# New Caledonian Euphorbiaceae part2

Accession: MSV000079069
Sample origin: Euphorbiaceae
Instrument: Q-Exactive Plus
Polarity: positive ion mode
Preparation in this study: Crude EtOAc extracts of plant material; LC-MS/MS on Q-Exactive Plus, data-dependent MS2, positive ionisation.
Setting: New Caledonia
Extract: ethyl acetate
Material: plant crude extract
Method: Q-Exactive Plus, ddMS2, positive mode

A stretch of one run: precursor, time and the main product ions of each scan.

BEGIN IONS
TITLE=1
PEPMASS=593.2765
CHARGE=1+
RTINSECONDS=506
503.2442 100
549.2861 30
504.2477 15
565.2819 6
311.2945 6
550.2899 5
420.2305 5
421.2381 5
488.2197 4
521.2870 4
475.2498 3
593.2769 3
492.2071 3
505.2211 2
END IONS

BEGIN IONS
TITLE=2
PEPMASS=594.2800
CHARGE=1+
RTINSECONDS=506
503.2441 100
504.2473 59
549.2862 30
550.2890 18
421.2372 8
311.2940 7
565.2820 6
420.2308 6
488.2204 4
505.2475 4
475.2513 4
566.2845 3
594.2785 3
521.3030 3
476.2527 3
452.2177 2
422.2417 2
312.2958 2
522.3013 2
492.2055 2
89.0604 2
END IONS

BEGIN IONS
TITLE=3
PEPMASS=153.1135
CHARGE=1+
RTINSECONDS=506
153.1134 100
112.0873 64
136.0870 32
111.0919 25
110.0716 24
85.0765 18
70.0657 17
95.0607 16
111.0799 16
109.0764 8
68.0501 7
71.0610 7
69.0453 6
122.0716 5
83.0610 5
97.0764 4
126.1024 4
59.0611 3
135.0918 3
58.0657 3
84.0560 3
72.0813 2
96.0810 2
94.0655 2
56.0501 2
84.0812 2
82.0655 2
113.1072 2
END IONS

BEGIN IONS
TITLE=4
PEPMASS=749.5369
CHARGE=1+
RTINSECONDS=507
749.5335 100
95.0858 1
109.1015 1
85.0766 1
703.5660 1
89.0598 1
105.0707 1
81.0707 1
135.1168 1
455.3083 1
END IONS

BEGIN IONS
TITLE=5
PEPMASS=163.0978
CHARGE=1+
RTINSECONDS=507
163.0980 100
122.0717 99
54.0346 91
81.0453 69
136.0871 43
95.0608 12
121.0642 8
113.9641 7
140.0821 7
121.0765 7
123.0803 7
107.0860 6
97.0767 5
82.0531 5
146.0712 5
120.0564 4
110.0718 3
68.0502 3
56.0503 3
93.0705 3
81.0705 3
107.0610 2
121.1016 2
80.0377 2
119.0607 2
END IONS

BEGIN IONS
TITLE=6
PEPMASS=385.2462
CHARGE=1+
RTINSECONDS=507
273.1204 100
160.9952 77
102.0125 38
385.2454 29
118.9736 6
71.0862 5
57.0706 4
274.1230 4
63.9760 2
END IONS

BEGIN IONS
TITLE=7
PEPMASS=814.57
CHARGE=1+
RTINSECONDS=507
535.2701 100
536.2739 47
534.2629 23
507.2771 8
461.2329 7
462.2369 5
447.2178 5
537.2763 4
508.2794 4
435.2556 3
448.2162 2
END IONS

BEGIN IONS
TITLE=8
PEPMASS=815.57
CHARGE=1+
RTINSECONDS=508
536.2734 100
535.2690 67
537.2769 29
534.2631 12
508.2803 9
462.2368 9
461.2339 5
507.2835 5
448.2203 5
463.2394 4
509.2834 3
89.0602 3
436.2573 2
447.2170 2
435.2521 2
END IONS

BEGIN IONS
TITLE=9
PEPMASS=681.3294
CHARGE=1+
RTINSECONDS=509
593.2764 100
503.2445 96
549.2869 54
311.2948 23
594.2780 17
504.2478 14
575.2654 11
607.2935 9
89.0603 7
550.2885 7
576.2729 6
479.2439 5
501.2296 4
565.2748 4
81.0704 4
121.1013 4
95.0858 4
521.2955 3
421.2336 3
93.0703 2
491.2044 2
448.2637 2
69.0705 2
END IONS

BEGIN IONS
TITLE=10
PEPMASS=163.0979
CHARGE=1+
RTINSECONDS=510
163.0978 100
122.0715 99
54.0346 88
81.0453 69
136.0870 40
95.0607 11
121.0641 9
123.0798 8
140.0819 6
107.0859 6
97.0764 5
121.0760 5
82.0530 5
120.0559 4
113.9639 4
110.0716 4
146.0713 3
121.1013 3
68.0501 3
108.0559 3
80.0375 2
83.0609 2
END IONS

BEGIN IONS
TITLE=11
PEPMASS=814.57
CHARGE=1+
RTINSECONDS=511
535.2697 100
536.2733 48
534.2623 25
461.2336 9
507.2771 8
462.2370 6
447.2167 5
537.2753 4
508.2800 3
435.2523 2
448.2200 2
END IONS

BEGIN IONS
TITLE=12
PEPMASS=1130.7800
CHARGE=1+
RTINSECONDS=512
1130.7825 100
1129.7804 85
END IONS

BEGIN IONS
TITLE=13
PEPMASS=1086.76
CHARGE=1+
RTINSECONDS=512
1086.7565 100
1085.7538 89
END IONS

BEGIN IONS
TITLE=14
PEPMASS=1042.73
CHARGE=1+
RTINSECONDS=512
1042.7302 100
1041.7277 94
END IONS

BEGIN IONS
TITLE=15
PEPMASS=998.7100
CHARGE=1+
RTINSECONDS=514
998.7052 100
997.7018 100
END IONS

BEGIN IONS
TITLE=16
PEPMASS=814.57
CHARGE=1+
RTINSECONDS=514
535.2698 100
536.2733 48
534.2625 23
507.2764 9
461.2335 8
462.2379 6
447.2168 5
508.2789 4
537.2748 4
435.2516 3
448.2215 2
END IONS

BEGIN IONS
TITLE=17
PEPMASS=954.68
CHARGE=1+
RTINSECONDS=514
954.6774 100
953.6742 97
END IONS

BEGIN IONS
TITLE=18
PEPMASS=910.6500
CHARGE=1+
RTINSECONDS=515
909.6506 100
910.6537 96
END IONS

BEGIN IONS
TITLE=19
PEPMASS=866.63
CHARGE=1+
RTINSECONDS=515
865.6212 100
866.6245 93
END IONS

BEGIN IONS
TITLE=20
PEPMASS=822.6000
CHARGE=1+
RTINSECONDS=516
821.5955 100
822.5992 95
END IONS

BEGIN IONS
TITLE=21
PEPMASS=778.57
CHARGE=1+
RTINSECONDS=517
778.5725 100
718.5446 1
717.5406 1
347.2197 1
719.5585 1
151.0753 1
END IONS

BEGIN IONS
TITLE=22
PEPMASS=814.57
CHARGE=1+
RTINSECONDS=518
535.2705 100
536.2740 47
534.2634 24
461.2339 9
507.2780 8
462.2385 6
447.2175 5
537.2765 4
508.2785 3
435.2560 3
448.2197 2
END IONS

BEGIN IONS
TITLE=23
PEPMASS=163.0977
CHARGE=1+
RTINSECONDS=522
122.0714 100
163.0977 96
54.0345 96
81.0452 72
136.0868 44
95.0607 11
121.0638 10
140.0817 7
121.0762 6
123.0804 5
82.0531 5
107.0857 4
97.0764 4
146.0708 4
68.0499 3
113.9640 3
80.0374 3
120.0555 3
56.0502 3
83.0608 2
108.0559 2
98.0717 2
END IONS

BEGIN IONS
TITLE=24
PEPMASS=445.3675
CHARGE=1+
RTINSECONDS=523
69.0705 100
139.0754 99
165.0910 76
83.0861 73
57.0707 62
81.0704 61
95.0860 60
97.1015 56
71.0862 50
109.1014 35
107.0859 33
111.1173 28
85.1016 26
55.0550 26
93.0703 25
121.1016 24
137.0598 24
165.0544 23
164.0831 23
135.1169 22
149.1325 22
203.1065 21
151.0758 20
123.1169 19
163.1484 18
111.0807 14
205.1223 13
67.0548 13
END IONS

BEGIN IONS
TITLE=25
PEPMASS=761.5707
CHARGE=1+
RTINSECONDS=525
701.5482 100
702.5522 24
63.9567 17
533.3974 14
89.0601 8
669.5197 6
683.5316 6
601.4592 5
219.1003 4
81.0706 4
193.1203 4
150.0654 4
93.0704 4
95.0862 4
107.0860 4
109.1016 2
END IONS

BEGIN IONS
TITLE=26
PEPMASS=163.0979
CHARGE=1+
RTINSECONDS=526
122.0714 100
54.0345 96
163.0977 95
81.0452 71
136.0868 49
95.0607 14
121.0635 9
140.0816 7
123.0789 6
121.0761 5
97.0764 5
120.0558 4
146.0711 4
107.0854 4
82.0527 4
113.9639 3
68.0501 3
110.0715 3
80.0374 3
83.0608 3
107.0605 3
108.0559 2
98.0715 2
END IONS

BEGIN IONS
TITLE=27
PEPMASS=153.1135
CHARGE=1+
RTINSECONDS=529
153.1134 100
112.0874 66
136.0870 40
111.0919 28
95.0608 22
110.0716 21
70.0658 18
111.0801 15
85.0766 13
109.0764 13
68.0501 9
97.0764 7
71.0610 7
59.0611 6
122.0715 6
83.0608 5
126.1029 5
94.0656 5
135.0910 5
69.0454 4
56.0502 4
58.0659 4
72.0813 3
137.1072 3
84.0560 3
113.0949 3
96.0810 2
66.0586 2
END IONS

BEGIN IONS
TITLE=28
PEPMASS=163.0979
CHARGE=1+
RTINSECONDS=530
163.0979 100
122.0715 93
54.0346 84
81.0453 67
136.0870 44
95.0608 12
121.0637 8
123.0804 6
140.0819 6
146.0715 5
121.0763 5
97.0764 5
120.0560 4
113.9640 4
82.0532 4
107.0858 3
68.0500 3
80.0375 3
83.0607 3
107.0607 3
56.0503 2
121.1014 2
110.0717 2
END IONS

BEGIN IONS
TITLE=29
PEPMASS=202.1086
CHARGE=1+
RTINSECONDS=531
161.0821 100
202.1086 18
120.0558 18
93.0451 6
179.0928 6
134.0715 6
79.0295 5
162.0894 5
121.0641 4
175.0978 4
119.0606 4
145.1013 3
95.0608 3
68.0499 2
END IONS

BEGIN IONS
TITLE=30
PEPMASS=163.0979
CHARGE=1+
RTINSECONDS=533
163.0977 100
122.0715 98
54.0346 88
81.0452 70
136.0869 46
95.0608 12
121.0640 8
123.0802 7
121.0763 7
97.0764 5
140.0819 4
113.9641 4
146.0710 4
107.0858 4
82.0532 4
120.0558 3
80.0374 3
68.0503 3
83.0608 3
107.0609 3
110.0715 2
56.0502 2
END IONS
